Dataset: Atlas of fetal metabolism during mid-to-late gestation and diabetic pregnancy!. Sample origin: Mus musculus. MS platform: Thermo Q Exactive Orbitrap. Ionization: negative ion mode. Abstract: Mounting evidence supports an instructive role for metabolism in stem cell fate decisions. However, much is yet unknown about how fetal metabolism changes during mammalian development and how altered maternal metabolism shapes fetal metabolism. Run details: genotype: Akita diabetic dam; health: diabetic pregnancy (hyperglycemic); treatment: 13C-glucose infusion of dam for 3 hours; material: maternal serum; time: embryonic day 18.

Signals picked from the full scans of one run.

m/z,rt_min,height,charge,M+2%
103.075,2.23,2.0e5,-,-
206.021,2.23,1.6e5,-,-
417.117,2.23,1.4e5,1,-
171.112,2.23,1.1e5,-,-
242.006,2.23,7.9e4,-,-
162.956,2.23,6.3e4,-,-
171.055,2.23,4.7e4,-,-
664.338,2.28,5.0e4,-,-
200.037,2.32,1.1e5,-,-
139.005,2.32,7.6e4,-,-
146.023,2.32,6.6e4,-,-
275.102,2.32,4.7e4,-,-
178.024,2.32,4.1e4,-,-
83.012,2.32,3.5e4,-,-
243.086,2.32,3.2e4,-,-
173.985,2.38,2.5e5,-,-
188.034,2.38,2.4e5,-,-
206.138,2.38,9.2e4,-,-
134.059,2.38,7.5e4,-,-
116.070,2.38,6.5e4,-,-
253.016,2.38,6.4e4,-,-
89.059,2.38,4.7e4,-,-
148.024,2.43,2.0e5,-,-
247.027,2.43,1.3e5,-,-
187.115,2.43,7.5e4,-,-
98.023,2.43,7.2e4,-,-
184.966,2.43,5.3e4,-,-
887.552,2.43,3.5e4,-,-
99.043,2.48,3.8e5,-,-
133.085,2.48,3.4e5,-,-
213.086,2.48,1.0e5,-,-
189.055,2.48,6.5e4,-,-
192.989,2.48,3.1e4,-,-
109.027,2.53,1.6e5,-,-
286.176,2.53,1.3e5,-,-
142.956,2.53,5.5e4,-,-
160.042,2.53,4.3e4,-,-
200.031,2.53,3.7e4,-,-
121.039,2.58,3.9e5,-,-
217.016,2.58,3.1e5,-,-
